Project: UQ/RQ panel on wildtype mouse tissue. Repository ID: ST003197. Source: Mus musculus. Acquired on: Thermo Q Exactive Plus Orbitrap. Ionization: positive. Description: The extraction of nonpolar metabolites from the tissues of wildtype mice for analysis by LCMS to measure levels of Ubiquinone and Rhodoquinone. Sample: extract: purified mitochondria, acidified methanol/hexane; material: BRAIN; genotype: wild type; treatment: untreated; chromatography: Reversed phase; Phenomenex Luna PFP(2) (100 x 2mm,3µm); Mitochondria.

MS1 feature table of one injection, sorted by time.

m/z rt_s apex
867.635 266 6.0e4
774.452 266 5.9e4
907.634 266 3.8e4
819.664 266 1.2e5
711.451 267 1.7e5
708.495 267 1.5e5
961.761 267 7.6e4
616.463 267 5.8e4
677.427 268 1.6e5
623.383 268 1.6e5
610.602 268 1.1e5
678.587 268 6.5e4
951.690 268 4.5e4
722.494 268 1.6e5
608.570 269 1.3e5
712.576 269 8.1e4
950.778 270 1.7e5
757.619 270 1.3e5
873.738 270 1.2e5
775.596 270 1.1e5
953.778 270 9.8e4
600.613 270 9.1e4
810.277 271 1.7e5
844.655 271 1.1e5
639.388 271 9.4e4
903.571 271 1.8e5
738.623 271 7.2e4
750.538 272 1.8e5
859.724 272 1.7e5
790.561 272 1.7e5
773.599 272 1.5e5
607.555 272 1.4e5
843.637 272 1.3e5
952.774 272 1.2e5
717.428 272 1.1e5
627.533 272 8.7e4
817.457 272 1.7e5
757.603 272 1.6e5
642.519 272 1.5e5
872.725 272 1.5e5
618.612 272 1.4e5
945.689 272 1.1e5
669.422 272 1.0e5
699.579 272 1.0e5
619.429 272 5.4e4
976.774 273 1.2e5
601.523 273 1.0e5
915.730 273 1.0e5
651.538 273 7.4e4
645.637 273 1.2e5
668.638 273 9.3e4
711.567 273 6.2e4
644.489 274 1.8e5
680.613 274 8.0e4
909.882 274 7.2e4
722.495 274 6.0e4
639.643 275 1.9e5
696.471 275 1.7e5
724.506 275 1.7e5
623.385 275 1.0e5
701.433 275 6.3e4
674.590 275 5.8e4
656.553 275 5.8e4
722.645 275 5.3e4
621.413 276 8.9e4
738.495 276 4.4e4
910.752 276 4.4e4
666.645 276 1.1e5
686.402 276 1.1e5
941.846 276 8.0e4
600.578 276 4.0e4
961.802 277 1.7e5
692.514 277 1.7e5
720.530 277 9.0e4
764.660 277 7.5e4
956.863 277 7.2e4
706.640 277 5.8e4
626.591 277 4.8e4
960.776 278 1.3e5
731.565 278 9.3e4
634.454 278 7.2e4
964.779 278 6.9e4
663.588 278 5.5e4
644.600 278 5.5e4
924.781 278 5.2e4
662.595 278 1.0e5
805.576 278 4.0e4
790.676 278 4.0e4
741.461 279 9.0e4
610.614 279 8.3e4
722.660 279 6.0e4
720.649 279 8.8e4
624.602 279 6.5e4
858.672 279 6.4e4
943.722 279 4.8e4
667.652 279 4.1e4
689.627 279 4.0e4
916.751 280 1.3e5
936.752 280 6.8e4
780.690 280 5.7e4
686.556 280 4.8e4
779.685 280 3.7e4
778.700 281 9.3e4
831.712 281 8.9e4
629.568 281 6.6e4
863.629 281 5.4e4
642.510 281 5.4e4
921.743 281 5.2e4
693.462 281 3.9e4
696.474 281 1.5e5
618.562 281 1.4e5
689.507 281 5.6e4
600.472 281 5.3e4
872.723 282 1.1e5
676.612 282 1.1e5
644.589 282 6.9e4
732.498 282 1.7e5
753.546 282 1.4e5
776.557 283 1.9e5
773.437 283 1.7e5
906.720 283 1.7e5
766.534 283 1.2e5
893.697 283 1.1e5
681.677 283 8.2e4
664.021 283 7.6e4
643.368 283 7.1e4
845.639 283 6.7e4
621.432 283 6.6e4
766.379 283 6.2e4
663.088 284 1.7e5
824.694 284 1.5e5
732.942 284 1.5e5
784.551 284 1.4e5
806.406 284 1.3e5
663.822 284 1.3e5
817.466 284 1.2e5
842.710 284 1.2e5
681.725 284 1.1e5
791.544 284 1.1e5
650.638 284 1.1e5
681.288 284 1.1e5
649.434 284 1.0e5
606.580 284 9.4e4
844.653 284 9.2e4
831.702 284 9.0e4
868.658 284 8.7e4
633.414 284 8.3e4
797.375 284 8.2e4
634.449 284 7.6e4
802.676 284 6.5e4
667.643 284 5.2e4
669.415 284 4.9e4
840.556 284 4.9e4
666.343 284 4.5e4
706.499 284 1.2e5
662.953 284 9.1e4
708.253 284 8.9e4
779.574 284 8.1e4
788.619 284 7.3e4
839.713 284 4.6e4
892.693 285 1.6e5
774.562 285 1.5e5
721.503 285 1.3e5
775.557 285 1.3e5
798.678 285 1.1e5
777.557 285 1.0e5
748.555 285 8.9e4
798.371 285 7.7e4
818.581 285 5.9e4
708.309 285 5.8e4
865.696 285 8.5e4
841.525 285 5.1e4
758.585 285 3.9e4
704.518 285 3.9e4
632.580 286 1.2e5
934.737 286 9.6e4
936.770 286 9.1e4
615.625 286 8.5e4
819.579 286 8.2e4
621.444 286 6.6e4
837.709 287 1.7e5
815.710 287 1.2e5
926.758 287 9.7e4
600.558 287 7.6e4
614.481 287 6.0e4
601.559 287 5.6e4
636.599 287 5.1e4
933.721 287 4.9e4
845.642 287 4.7e4
724.508 287 1.8e5
816.698 287 1.4e5
690.627 287 1.3e5
952.784 287 9.9e4
658.606 287 9.2e4
696.473 287 8.8e4
957.732 287 8.3e4
650.626 287 6.5e4
978.794 287 6.5e4
799.694 287 5.1e4
929.755 287 4.8e4
